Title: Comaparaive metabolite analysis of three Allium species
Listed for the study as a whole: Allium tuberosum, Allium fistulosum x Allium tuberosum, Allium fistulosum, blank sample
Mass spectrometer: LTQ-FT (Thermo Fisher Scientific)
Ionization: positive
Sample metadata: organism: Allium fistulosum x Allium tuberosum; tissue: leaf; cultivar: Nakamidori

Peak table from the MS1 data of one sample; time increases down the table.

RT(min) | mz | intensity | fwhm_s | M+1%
18.21 | 540.612 | 3.8e4 | 40 | -
18.21 | 733.291 | 3.4e4 | 11 | -
18.24 | 892.250 | 8.6e4 | 11 | 44
18.27 | 644.124 | 4.2e4 | 34 | -
18.27 | 554.176 | 3.1e4 | 43 | -
18.27 | 373.149 | 2.0e4 | 13 | -
18.27 | 344.134 | 1.8e4 | 10 | -
18.27 | 241.074 | 1.6e4 | 72 | -
18.31 | 142.097 | 5.1e4 | 14 | -
18.31 | 386.015 | 2.6e4 | 33 | -
18.31 | 408.186 | 1.6e4 | 8 | -
18.34 | 195.088 | 2.7e4 | 47 | -
18.40 | 386.051 | 6.7e4 | 10 | -
18.43 | 224.012 | 6.4e4 | 35 | -
18.43 | 512.270 | 3.3e4 | 6 | -
18.43 | 1495.690 | 1.7e4 | 26 | -
18.45 | 420.186 | 2.6e4 | 6 | -
18.45 | 427.041 | 1.6e4 | 50 | -
18.45 | 810.951 | 1.4e4 | 58 | -
18.48 | 381.035 | 2.4e4 | 41 | -
18.48 | 470.120 | 2.2e4 | 13 | -
18.48 | 391.284 | 1.6e4 | 24 | -
18.50 | 558.106 | 6.7e4 | 13 | -
18.50 | 470.114 | 5.0e4 | 14 | -
18.50 | 470.094 | 2.5e4 | 16 | -
18.50 | 628.195 | 2.4e4 | 49 | -
18.50 | 1103.702 | 1.6e4 | 70 | -
18.53 | 224.012 | 6.2e4 | 35 | -
18.53 | 560.102 | 1.6e4 | 16 | -
18.55 | 417.102 | 1.7e4 | 14 | -
18.55 | 685.270 | 1.5e4 | 10 | -
18.61 | 523.064 | 1.6e4 | 15 | -
18.61 | 810.449 | 1.6e4 | 19 | -
18.61 | 558.585 | 1.5e4 | 22 | -
18.61 | 811.375 | 1.5e4 | 35 | -
18.61 | 812.418 | 1.4e4 | 20 | -
18.64 | 224.012 | 5.7e4 | 11 | -
18.64 | 542.148 | 1.7e4 | 10 | -
18.67 | 142.098 | 3.9e4 | 8 | -
18.67 | 387.092 | 2.4e4 | 19 | -
18.67 | 482.038 | 1.6e4 | 15 | -
18.71 | 536.113 | 6.5e4 | 10 | 54
18.71 | 711.140 | 4.3e4 | 10 | -
18.71 | 224.186 | 1.9e4 | 13 | -
18.74 | 697.162 | 9.8e4 | 11 | 27
18.74 | 609.291 | 5.9e4 | 12 | -
18.74 | 357.082 | 5.0e4 | 11 | -
18.74 | 445.182 | 2.2e4 | 10 | -
18.77 | 428.155 | 8.1e4 | 11 | -
18.77 | 376.042 | 3.2e4 | 22 | -
18.77 | 198.185 | 1.7e4 | 18 | -
18.77 | 376.032 | 1.5e4 | 61 | -
18.82 | 810.343 | 1.9e4 | 16 | -
18.85 | 423.180 | 8.9e4 | 13 | -
18.85 | 828.255 | 8.1e4 | 8 | -
18.85 | 142.097 | 5.8e4 | 14 | -
18.85 | 610.294 | 2.4e4 | 100 | -
18.88 | 480.020 | 6.4e4 | 9 | -
18.88 | 380.114 | 4.2e4 | 8 | -
18.88 | 493.053 | 2.6e4 | 15 | -
18.88 | 380.064 | 2.4e4 | 16 | -
18.90 | 1138.235 | 9.7e4 | 6 | -
18.90 | 813.103 | 8.3e4 | 9 | -
18.90 | 777.197 | 8.1e4 | 9 | -
18.90 | 736.194 | 7.4e4 | 9 | -
18.90 | 796.192 | 6.8e4 | 11 | -
18.90 | 826.238 | 4.7e4 | 11 | -
18.90 | 737.160 | 3.4e4 | 8 | -
18.90 | 736.135 | 2.6e4 | 16 | 67
18.90 | 376.029 | 2.1e4 | 27 | -
18.90 | 382.029 | 1.6e4 | 29 | -
18.93 | 742.253 | 8.2e4 | 9 | -
18.93 | 380.069 | 4.0e4 | 11 | -
18.93 | 811.377 | 3.3e4 | 12 | -
18.95 | 728.273 | 1.0e5 | 9 | -
18.98 | 378.027 | 2.3e4 | 11 | -
19.01 | 1064.358 | 3.4e4 | 8 | -
19.03 | 810.903 | 4.8e4 | 21 | -
19.03 | 810.433 | 3.2e4 | 13 | -
19.06 | 408.259 | 8.6e4 | 8 | -
19.06 | 380.087 | 7.7e4 | 5 | -
19.06 | 491.157 | 6.1e4 | 6 | -
19.06 | 801.226 | 4.5e4 | 6 | -
19.08 | 558.255 | 9.6e4 | 10 | 34
19.08 | 641.153 | 8.4e4 | 8 | -
19.08 | 702.297 | 7.3e4 | 10 | 46
19.08 | 493.054 | 7.0e4 | 20 | -
19.08 | 361.165 | 5.0e4 | 10 | -
19.08 | 685.271 | 2.9e4 | 10 | -
19.08 | 810.884 | 2.3e4 | 27 | -
19.08 | 195.088 | 2.2e4 | 14 | -
19.11 | 523.218 | 3.0e4 | 10 | -
19.11 | 391.284 | 2.3e4 | 75 | -
19.11 | 349.186 | 2.2e4 | 6 | -
19.11 | 810.935 | 1.8e4 | 8 | 49
19.13 | 374.108 | 3.5e4 | 15 | -
19.13 | 576.041 | 1.9e4 | 10 | -
19.13 | 267.544 | 1.6e4 | 23 | -
19.16 | 277.078 | 8.3e4 | 9 | -
19.16 | 796.263 | 8.0e4 | 10 | -
19.16 | 249.206 | 3.7e4 | 125 | -
19.16 | 1119.727 | 3.5e4 | 19 | -
19.16 | 965.356 | 3.2e4 | 12 | -
19.16 | 611.161 | 2.8e4 | 12 | -
19.16 | 284.044 | 1.5e4 | 16 | -
19.19 | 850.371 | 8.0e4 | 7 | -
19.19 | 517.101 | 6.9e4 | 7 | -
19.19 | 444.135 | 4.4e4 | 7 | -
19.19 | 790.277 | 4.3e4 | 7 | -
19.19 | 827.170 | 3.2e4 | 9 | -
19.22 | 1081.304 | 8.7e4 | 13 | 52
19.22 | 810.382 | 1.8e4 | 31 | -
19.25 | 404.155 | 2.6e4 | 19 | -
19.25 | 636.063 | 2.4e4 | 15 | -
19.25 | 378.026 | 1.6e4 | 51 | -
19.28 | 553.076 | 4.9e4 | 17 | -
19.28 | 567.229 | 4.9e4 | 7 | -
19.28 | 418.106 | 4.8e4 | 25 | -
19.28 | 796.191 | 1.5e4 | 13 | -
19.31 | 365.181 | 3.9e4 | 7 | -
19.31 | 371.207 | 3.8e4 | 8 | -
19.31 | 797.087 | 3.1e4 | 19 | -
19.35 | 441.233 | 7.7e4 | 8 | -
19.35 | 1111.316 | 6.8e4 | 9 | 46
19.35 | 142.098 | 6.0e4 | 30 | -
19.35 | 523.065 | 5.9e4 | 26 | 32
19.38 | 394.110 | 6.8e4 | 8 | -
19.38 | 482.038 | 3.2e4 | 9 | -
19.38 | 540.612 | 2.6e4 | 12 | -
19.38 | 512.049 | 2.4e4 | 28 | -
19.41 | 376.042 | 3.5e4 | 120 | -
19.41 | 528.044 | 3.3e4 | 31 | -
19.41 | 381.036 | 2.9e4 | 30 | -
19.41 | 262.036 | 2.3e4 | 26 | -
19.44 | 820.215 | 7.5e4 | 24 | 48
19.44 | 434.129 | 6.4e4 | 30 | 28
19.44 | 266.233 | 4.7e4 | 41 | -
19.44 | 857.108 | 4.6e4 | 24 | -
19.44 | 1025.378 | 3.3e4 | 26 | -
19.44 | 682.199 | 3.2e4 | 6 | -
19.44 | 827.135 | 2.4e4 | 13 | -
19.44 | 297.555 | 2.4e4 | 17 | -
19.44 | 773.180 | 1.7e4 | 10 | -
19.44 | 1103.706 | 1.5e4 | 26 | -
19.47 | 369.082 | 3.6e4 | 14 | -
19.47 | 399.092 | 3.2e4 | 15 | -
19.47 | 827.207 | 2.4e4 | 8 | -
19.47 | 1176.293 | 2.4e4 | 17 | -
19.47 | 628.195 | 2.1e4 | 43 | -
19.47 | 376.032 | 2.0e4 | 72 | -
19.47 | 790.240 | 1.9e4 | 17 | -
19.51 | 282.549 | 5.8e4 | 28 | -
19.51 | 558.107 | 3.9e4 | 21 | -
19.51 | 607.095 | 3.3e4 | 19 | 79
19.51 | 935.247 | 3.1e4 | 12 | -
19.51 | 374.145 | 2.6e4 | 8 | -
19.51 | 737.157 | 1.6e4 | 10 | -
19.51 | 767.167 | 1.4e4 | 12 | -
19.54 | 790.204 | 7.3e4 | 22 | 36
19.54 | 797.123 | 3.8e4 | 12 | -
19.54 | 414.052 | 3.7e4 | 28 | 57
19.54 | 826.089 | 3.3e4 | 17 | -
19.54 | 241.074 | 2.5e4 | 39 | -
19.54 | 429.057 | 2.1e4 | 6 | -
19.57 | 622.100 | 2.8e4 | 15 | 61
19.57 | 610.275 | 2.5e4 | 9 | -
19.57 | 577.099 | 1.5e4 | 11 | -
19.60 | 387.202 | 7.0e4 | 19 | -
19.60 | 995.368 | 6.8e4 | 26 | 57
19.60 | 1003.459 | 5.8e4 | 24 | 86
19.60 | 858.112 | 2.1e4 | 29 | -
19.60 | 481.031 | 2.0e4 | 14 | -
19.63 | 709.159 | 4.7e4 | 7 | -
19.63 | 606.052 | 4.5e4 | 29 | -
19.63 | 856.194 | 3.4e4 | 11 | -
19.63 | 283.051 | 1.8e4 | 24 | -
19.66 | 436.182 | 3.3e4 | 12 | -
19.66 | 470.099 | 2.4e4 | 15 | -
19.66 | 382.030 | 1.4e4 | 21 | -
19.69 | 380.076 | 5.2e4 | 7 | -
19.69 | 412.121 | 3.1e4 | 14 | -
19.69 | 829.104 | 1.9e4 | 20 | -
19.72 | 142.098 | 6.5e4 | 41 | -
19.72 | 736.170 | 5.0e4 | 8 | -
19.72 | 378.029 | 2.1e4 | 42 | -
19.74 | 736.206 | 1.0e5 | 6 | -
19.74 | 759.181 | 8.8e4 | 6 | -
19.74 | 766.197 | 6.3e4 | 10 | -
19.74 | 810.902 | 4.2e4 | 35 | -
19.77 | 638.267 | 3.8e4 | 10 | -
19.77 | 376.046 | 1.7e4 | 56 | -
19.77 | 308.000 | 1.4e4 | 27 | -
19.80 | 920.160 | 2.3e4 | 9 | -
19.80 | 198.185 | 1.8e4 | 59 | -
19.83 | 946.210 | 8.7e4 | 7 | -
19.83 | 680.131 | 6.6e4 | 10 | 98
19.83 | 920.277 | 5.6e4 | 9 | -
19.83 | 936.278 | 4.8e4 | 9 | -
19.86 | 389.217 | 6.0e4 | 11 | -
19.89 | 676.098 | 4.4e4 | 21 | -
19.89 | 294.264 | 2.0e4 | 104 | -
19.92 | 612.155 | 7.0e4 | 9 | -
19.92 | 266.233 | 4.1e4 | 75 | -
19.95 | 224.186 | 2.0e4 | 69 | -
19.98 | 509.202 | 3.6e4 | 10 | -
20.01 | 695.137 | 4.3e4 | 8 | 90
20.09 | 309.191 | 5.9e4 | 10 | -
20.09 | 505.265 | 3.3e4 | 20 | -
20.09 | 195.088 | 2.7e4 | 116 | -
20.12 | 142.098 | 4.7e4 | 9 | -
20.12 | 378.042 | 2.1e4 | 23 | -
20.15 | 306.999 | 4.0e4 | 41 | -
20.18 | 269.102 | 5.0e4 | 13 | -
20.18 | 558.255 | 3.5e4 | 12 | -
20.18 | 378.039 | 2.4e4 | 38 | -
20.18 | 589.085 | 2.0e4 | 11 | -
20.18 | 788.297 | 2.0e4 | 9 | -
20.18 | 537.219 | 1.9e4 | 10 | -
20.21 | 768.195 | 2.1e4 | 7 | -
20.26 | 1495.696 | 2.1e4 | 18 | -
20.29 | 142.097 | 5.0e4 | 30 | -
20.29 | 391.160 | 3.3e4 | 6 | -
20.31 | 367.196 | 8.0e4 | 10 | -
20.31 | 224.012 | 6.8e4 | 55 | -
20.34 | 476.064 | 1.9e4 | 8 | -
20.37 | 386.015 | 3.1e4 | 39 | -
20.37 | 810.376 | 2.6e4 | 44 | -
20.39 | 391.160 | 4.4e4 | 10 | -
20.39 | 810.450 | 1.6e4 | 29 | 105
20.42 | 611.287 | 4.0e4 | 115 | -
20.42 | 306.999 | 3.9e4 | 31 | -
20.48 | 979.273 | 8.0e4 | 9 | 56
20.48 | 470.097 | 6.5e4 | 11 | -
20.48 | 389.217 | 3.4e4 | 9 | -
20.48 | 966.427 | 2.4e4 | 13 | -
20.51 | 681.581 | 2.4e4 | 8 | -
20.54 | 919.199 | 5.9e4 | 10 | 53
20.54 | 241.074 | 3.4e4 | 29 | -
20.54 | 405.176 | 2.4e4 | 10 | -
20.54 | 376.031 | 2.2e4 | 10 | -
20.54 | 919.298 | 2.1e4 | 8 | -
20.57 | 810.936 | 2.6e4 | 27 | -
20.57 | 611.166 | 1.7e4 | 23 | -
20.57 | 628.196 | 1.6e4 | 8 | -
20.61 | 382.029 | 1.7e4 | 25 | -
20.61 | 378.029 | 1.5e4 | 44 | -
20.64 | 213.112 | 7.8e4 | 5 | -
20.64 | 517.101 | 5.3e4 | 9 | -
20.64 | 465.233 | 4.7e4 | 7 | -
20.64 | 277.078 | 4.2e4 | 7 | -
20.64 | 636.136 | 3.5e4 | 7 | -
20.64 | 623.292 | 1.6e4 | 18 | -
20.67 | 808.362 | 7.7e4 | 5 | -
20.67 | 423.130 | 7.0e4 | 5 | -
20.67 | 610.210 | 3.8e4 | 7 | -
20.67 | 392.184 | 2.0e4 | 9 | -
20.70 | 766.350 | 1.0e5 | 7 | -
20.70 | 983.441 | 8.9e4 | 11 | 51
20.70 | 375.165 | 5.0e4 | 7 | -
20.70 | 844.269 | 4.1e4 | 7 | -
20.70 | 594.125 | 3.8e4 | 7 | -
20.70 | 609.339 | 2.8e4 | 7 | -
20.70 | 376.032 | 2.2e4 | 20 | -
20.70 | 463.131 | 1.9e4 | 72 | -
20.70 | 378.026 | 1.4e4 | 54 | -
20.73 | 949.242 | 7.4e4 | 7 | 42
20.73 | 610.272 | 2.4e4 | 15 | -
20.73 | 392.196 | 2.2e4 | 11 | -
20.76 | 391.233 | 7.9e4 | 9 | -
20.76 | 531.134 | 1.6e4 | 15 | -
20.79 | 517.156 | 1.0e5 | 9 | -
20.79 | 373.222 | 5.4e4 | 19 | -
20.79 | 198.185 | 2.0e4 | 24 | -
20.79 | 1103.703 | 1.9e4 | 71 | -
20.82 | 448.218 | 1.0e5 | 8 | -
20.82 | 431.191 | 8.4e4 | 9 | -
20.82 | 552.193 | 5.3e4 | 15 | -
20.82 | 625.307 | 3.0e4 | 9 | -
20.85 | 224.012 | 7.3e4 | 6 | -
20.85 | 142.098 | 5.9e4 | 45 | -
20.85 | 531.152 | 2.0e4 | 21 | -
20.85 | 811.438 | 1.4e4 | 70 | -
20.88 | 459.223 | 1.0e5 | 11 | 21
20.88 | 609.291 | 7.2e4 | 122 | -
20.88 | 494.260 | 2.4e4 | 22 | -
20.92 | 919.251 | 8.4e4 | 8 | -
20.92 | 379.038 | 5.6e4 | 137 | -
20.92 | 609.174 | 2.9e4 | 10 | -
20.92 | 628.195 | 1.9e4 | 14 | -
20.95 | 224.012 | 8.3e4 | 14 | -
20.98 | 979.272 | 4.2e4 | 12 | -
21.01 | 371.097 | 1.4e4 | 14 | -
21.05 | 610.295 | 2.4e4 | 52 | -
21.08 | 479.249 | 3.0e4 | 13 | -
21.08 | 697.160 | 1.7e4 | 18 | -
21.12 | 405.175 | 5.1e4 | 12 | -
21.12 | 457.207 | 3.6e4 | 8 | -
21.12 | 475.217 | 2.9e4 | 10 | -
21.12 | 810.372 | 2.9e4 | 20 | 88
21.12 | 558.919 | 1.6e4 | 15 | -
21.12 | 432.020 | 1.5e4 | 21 | -
21.15 | 224.012 | 8.4e4 | 20 | -
21.15 | 492.244 | 2.8e4 | 8 | -
21.18 | 306.999 | 4.7e4 | 115 | -
21.18 | 454.207 | 2.4e4 | 9 | -
21.18 | 333.104 | 1.8e4 | 61 | -
21.21 | 266.233 | 4.2e4 | 35 | -
21.24 | 472.124 | 3.8e4 | 7 | -
21.24 | 302.020 | 1.9e4 | 24 | -
21.27 | 241.074 | 5.1e4 | 57 | -
21.32 | 224.012 | 8.6e4 | 22 | -
21.32 | 241.075 | 4.9e4 | 8 | -
21.32 | 470.120 | 2.4e4 | 13 | -
21.32 | 470.100 | 2.3e4 | 12 | -
21.35 | 529.215 | 9.2e4 | 8 | -
21.35 | 458.752 | 6.7e4 | 5 | -
21.35 | 249.206 | 4.4e4 | 14 | -
21.35 | 195.088 | 3.3e4 | 13 | -
21.35 | 227.983 | 1.5e4 | 8 | -
21.38 | 142.098 | 7.5e4 | 9 | -
21.38 | 1000.808 | 7.2e4 | 9 | 174
21.38 | 459.223 | 6.4e4 | 5 | -
21.38 | 401.108 | 5.9e4 | 7 | -
21.38 | 983.866 | 3.7e4 | 9 | -
21.38 | 983.391 | 3.2e4 | 7 | -
21.38 | 1474.688 | 2.9e4 | 7 | -
21.38 | 359.747 | 2.5e4 | 35 | -
21.38 | 983.221 | 2.5e4 | 7 | 125
21.41 | 494.260 | 3.5e4 | 7 | -
21.41 | 294.264 | 2.0e4 | 28 | -
21.41 | 190.071 | 2.0e4 | 31 | -
21.41 | 378.028 | 1.8e4 | 60 | -
21.43 | 331.154 | 8.1e4 | 11 | -
21.43 | 825.394 | 7.3e4 | 8 | 67
21.43 | 540.245 | 6.6e4 | 10 | -
21.43 | 1082.852 | 4.3e4 | 8 | -
21.43 | 376.042 | 3.6e4 | 52 | -
21.43 | 330.099 | 3.5e4 | 6 | -
21.43 | 1009.383 | 2.7e4 | 23 | -
21.43 | 537.081 | 2.6e4 | 21 | -
21.43 | 269.812 | 2.4e4 | 18 | -
21.43 | 235.183 | 2.3e4 | 17 | -
21.43 | 431.119 | 2.3e4 | 28 | -
21.47 | 825.644 | 8.6e4 | 8 | -
21.47 | 401.108 | 6.8e4 | 23 | -
21.47 | 825.144 | 4.6e4 | 8 | -
21.54 | 309.154 | 1.0e5 | 10 | -
21.54 | 377.041 | 5.0e4 | 214 | -
21.54 | 404.100 | 4.9e4 | 8 | -
21.54 | 763.175 | 2.8e4 | 8 | -
21.54 | 282.101 | 2.3e4 | 15 | -
21.54 | 609.241 | 1.5e4 | 20 | -
21.57 | 269.044 | 2.0e4 | 20 | -
21.57 | 382.029 | 1.9e4 | 37 | -
21.60 | 603.206 | 9.7e4 | 9 | -
21.60 | 524.307 | 4.2e4 | 8 | -
21.60 | 333.191 | 2.9e4 | 10 | -
21.63 | 142.098 | 5.9e4 | 55 | -
21.63 | 1120.730 | 1.5e4 | 13 | -
21.66 | 492.244 | 8.9e4 | 10 | -
21.66 | 810.936 | 3.3e4 | 44 | -
21.66 | 570.164 | 2.7e4 | 8 | -
21.66 | 383.097 | 1.5e4 | 21 | -
21.70 | 685.271 | 5.4e4 | 10 | -
21.70 | 249.206 | 3.6e4 | 57 | -
21.70 | 376.032 | 1.9e4 | 30 | -
21.73 | 963.825 | 8.9e4 | 8 | 145
21.73 | 418.135 | 3.7e4 | 21 | -
21.73 | 1076.884 | 3.5e4 | 12 | -
21.76 | 611.287 | 3.1e4 | 47 | -
21.76 | 1010.466 | 2.5e4 | 13 | 113
21.76 | 628.130 | 2.5e4 | 14 | -
21.80 | 746.857 | 9.0e4 | 8 | 108
21.80 | 747.609 | 5.9e4 | 8 | -
21.80 | 680.295 | 3.5e4 | 6 | -
21.83 | 620.068 | 3.8e4 | 27 | -
21.83 | 496.054 | 3.2e4 | 14 | -
21.83 | 395.200 | 1.7e4 | 9 | -
21.83 | 269.044 | 1.6e4 | 13 | -
21.86 | 362.254 | 2.2e4 | 25 | -
21.86 | 656.385 | 2.0e4 | 11 | -
21.89 | 614.151 | 5.6e4 | 11 | -
21.89 | 490.137 | 4.7e4 | 9 | -
21.89 | 378.040 | 2.5e4 | 11 | -
21.89 | 190.071 | 1.8e4 | 27 | -
21.89 | 470.357 | 1.6e4 | 24 | -
21.92 | 526.322 | 3.2e4 | 7 | -
21.92 | 502.081 | 1.6e4 | 13 | -
21.95 | 224.012 | 9.0e4 | 27 | -
21.95 | 518.112 | 5.9e4 | 9 | -
21.95 | 609.220 | 4.6e4 | 11 | -
21.95 | 427.042 | 3.0e4 | 38 | -
21.95 | 509.296 | 3.0e4 | 9 | -
21.95 | 812.418 | 2.1e4 | 34 | -
21.98 | 1146.759 | 1.7e4 | 13 | -
21.98 | 463.130 | 1.5e4 | 17 | -
22.01 | 452.064 | 6.1e4 | 12 | -
22.01 | 142.098 | 4.6e4 | 19 | -
22.01 | 457.207 | 3.2e4 | 7 | -
22.01 | 294.264 | 1.7e4 | 26 | -
